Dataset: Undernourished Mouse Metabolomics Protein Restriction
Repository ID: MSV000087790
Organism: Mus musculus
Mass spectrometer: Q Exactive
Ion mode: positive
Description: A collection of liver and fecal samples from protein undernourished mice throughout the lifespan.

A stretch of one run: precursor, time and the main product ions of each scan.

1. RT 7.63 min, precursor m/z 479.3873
Ion m/z, RelativeIntensity
55.056, 10
67.056, 9
69.072, 32
81.072, 30
83.088, 10
95.088, 20
109.104, 15
137.137, 15
149.100, 12
165.096, 100
167.075, 13
203.112, 10
205.128, 14
425.354, 23

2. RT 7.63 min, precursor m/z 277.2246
Ion m/z, RelativeIntensity
55.056, 31
57.072, 49
67.056, 72
69.072, 43
79.056, 35
81.036, 64
81.072, 51
93.073, 51
95.052, 42
95.089, 29
105.073, 29
151.117, 46
235.176, 72
277.224, 100

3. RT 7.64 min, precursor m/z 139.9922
Ion m/z, RelativeIntensity
57.937, 23
58.067, 53
69.072, 5
70.067, 10
72.083, 6
82.944, 5
83.063, 18
105.000, 5
116.975, 100
120.934, 5

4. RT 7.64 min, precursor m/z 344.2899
Ion m/z, RelativeIntensity
55.056, 45
67.056, 100
69.072, 44
79.056, 39
81.072, 85
91.057, 32
93.073, 74
95.088, 57
105.073, 36
107.088, 36
109.104, 57
121.104, 33
173.123, 36
277.224, 76

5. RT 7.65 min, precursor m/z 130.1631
Ion m/z, RelativeIntensity
57.072, 8
74.026, 4
74.099, 10
78.001, 25
84.083, 3
86.009, 3
87.007, 100
88.115, 36
96.012, 7
113.967, 19
130.163, 93

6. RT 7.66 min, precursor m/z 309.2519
Ion m/z, RelativeIntensity
55.056, 42
67.056, 76
69.072, 33
79.056, 44
81.072, 52
83.088, 26
93.073, 42
95.088, 27
106.068, 100
107.072, 62
107.089, 34
109.104, 25
275.192, 34
277.223, 64

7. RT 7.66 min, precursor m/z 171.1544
Ion m/z, RelativeIntensity
55.056, 17
55.058, 3
72.047, 89
83.088, 24
89.074, 78
135.163, 3
171.154, 100

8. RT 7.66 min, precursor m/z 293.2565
Ion m/z, RelativeIntensity
55.056, 14
67.056, 95
69.072, 12
79.057, 15
81.072, 100
93.073, 17
95.088, 88
107.088, 17
109.105, 42
121.105, 11
123.121, 19
137.137, 15
261.229, 9
293.256, 18

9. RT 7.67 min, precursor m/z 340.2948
Ion m/z, RelativeIntensity
67.056, 12
69.072, 11
79.057, 5
81.036, 12
81.072, 13
91.057, 4
93.073, 8
95.052, 7
107.089, 7
109.104, 4
133.105, 6
151.116, 12
277.224, 100
295.235, 10

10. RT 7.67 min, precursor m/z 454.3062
Ion m/z, RelativeIntensity
57.035, 4
57.072, 24
62.062, 31
71.088, 17
81.072, 7
83.088, 4
85.104, 9
95.088, 8
98.987, 4
155.015, 5
282.288, 10
313.283, 100
393.251, 8
436.294, 5

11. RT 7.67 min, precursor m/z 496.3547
Ion m/z, RelativeIntensity
57.072, 5
60.083, 15
71.075, 6
71.088, 3
86.099, 52
104.110, 100
125.004, 27
184.079, 88
299.267, 4
478.342, 8
496.354, 39

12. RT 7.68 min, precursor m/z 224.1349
Ion m/z, RelativeIntensity
56.944, 17
58.067, 15
72.939, 18
79.057, 24
91.057, 20
93.073, 71
97.972, 18
113.967, 83
121.068, 21
131.978, 17
141.963, 42
159.974, 55
165.059, 40
224.135, 100

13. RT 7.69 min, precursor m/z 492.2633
Ion m/z, RelativeIntensity
93.073, 9
95.088, 13
107.089, 19
119.089, 8
121.105, 14
133.105, 18
175.154, 11
177.169, 20
251.053, 16
419.248, 12
439.368, 25
449.220, 41
459.017, 8
492.263, 100

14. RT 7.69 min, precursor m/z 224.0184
Ion m/z, RelativeIntensity
56.944, 24
58.067, 20
60.083, 15
72.939, 21
79.057, 26
91.057, 21
93.073, 84
97.972, 25
113.967, 100
121.068, 29
131.978, 18
141.963, 49
159.974, 53
165.059, 44

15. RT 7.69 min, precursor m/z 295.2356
Ion m/z, RelativeIntensity
55.056, 16
67.056, 32
69.072, 31
79.057, 31
81.036, 52
81.072, 36
93.073, 27
95.052, 31
95.088, 15
105.073, 18
107.089, 20
147.121, 12
151.116, 29
277.224, 100

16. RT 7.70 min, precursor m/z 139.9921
Ion m/z, RelativeIntensity
53.959, 5
55.031, 9
57.937, 33
58.067, 60
69.072, 10
70.067, 9
72.083, 5
75.079, 6
83.063, 19
116.975, 100

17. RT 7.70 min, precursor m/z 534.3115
Ion m/z, RelativeIntensity
60.083, 4
67.056, 3
81.072, 4
86.099, 24
104.110, 100
475.237, 23
534.311, 17

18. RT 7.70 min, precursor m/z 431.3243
Ion m/z, RelativeIntensity
60.046, 38
69.072, 15
70.031, 12
83.088, 12
105.037, 14
106.053, 90
116.038, 47
145.065, 100
163.077, 15
280.271, 21
298.282, 36
326.278, 63
395.302, 18
413.311, 62

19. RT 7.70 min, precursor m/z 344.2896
Ion m/z, RelativeIntensity
55.056, 49
67.056, 82
69.072, 46
79.056, 52
81.072, 100
91.057, 41
93.073, 68
95.088, 68
105.073, 31
107.089, 36
109.105, 39
139.116, 30
173.123, 37
277.224, 71

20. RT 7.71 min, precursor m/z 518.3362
Ion m/z, RelativeIntensity
57.072, 8
60.083, 4
71.075, 5
71.088, 3
81.072, 3
85.104, 4
86.099, 20
95.088, 4
104.110, 100
109.105, 4
146.986, 10
313.281, 9
459.262, 33
518.338, 28

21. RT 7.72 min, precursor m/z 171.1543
Ion m/z, RelativeIntensity
55.056, 20
72.047, 96
83.088, 29
89.073, 84
171.154, 100

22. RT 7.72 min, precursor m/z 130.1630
Ion m/z, RelativeIntensity
57.072, 9
74.026, 3
74.099, 14
78.001, 17
84.083, 2
86.009, 2
86.099, 3
87.007, 49
88.115, 47
96.012, 3
113.967, 10
130.163, 100

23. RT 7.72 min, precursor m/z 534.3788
Ion m/z, RelativeIntensity
55.056, 8
67.056, 21
69.072, 8
81.072, 31
86.099, 22
93.073, 9
95.088, 31
104.110, 100
109.104, 15
121.105, 7
245.234, 17
263.244, 25
337.283, 21
475.236, 19

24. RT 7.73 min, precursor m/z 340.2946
Ion m/z, RelativeIntensity
67.056, 12
69.072, 13
79.056, 10
81.036, 17
81.072, 13
93.073, 11
95.052, 11
95.088, 6
105.073, 7
107.089, 9
151.116, 14
161.137, 7
277.224, 100
295.235, 19

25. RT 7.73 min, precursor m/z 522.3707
Ion m/z, RelativeIntensity
60.083, 6
86.099, 28
125.004, 18
165.096, 4
184.079, 100
441.350, 5
522.367, 4

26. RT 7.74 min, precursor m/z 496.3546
Ion m/z, RelativeIntensity
57.072, 3
60.083, 14
71.075, 4
86.099, 45
104.110, 100
125.004, 22
184.079, 94
478.343, 9
496.354, 39

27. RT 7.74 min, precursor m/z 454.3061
Ion m/z, RelativeIntensity
57.072, 22
62.062, 31
71.088, 15
81.072, 7
83.088, 6
85.104, 10
95.088, 10
109.104, 7
155.015, 5
282.287, 11
313.283, 100
393.250, 9
436.292, 7
454.308, 5

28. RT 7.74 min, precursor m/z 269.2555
Ion m/z, RelativeIntensity
55.056, 31
69.072, 100
81.072, 29
83.088, 38
95.088, 42
107.089, 20
109.104, 100
121.105, 23
123.120, 64
127.116, 19
137.137, 31
149.137, 20
191.185, 20
269.255, 25

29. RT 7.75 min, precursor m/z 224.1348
Ion m/z, RelativeIntensity
56.944, 20
72.939, 20
79.056, 22
91.057, 19
93.073, 69
97.972, 22
113.967, 80
121.068, 27
131.978, 21
141.963, 47
159.974, 55
165.060, 39
200.978, 12
224.135, 100

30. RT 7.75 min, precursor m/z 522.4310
Ion m/z, RelativeIntensity
60.083, 5
71.075, 3
86.099, 29
95.088, 4
109.104, 4
125.004, 17
165.096, 11
184.079, 100
205.128, 4
441.349, 16
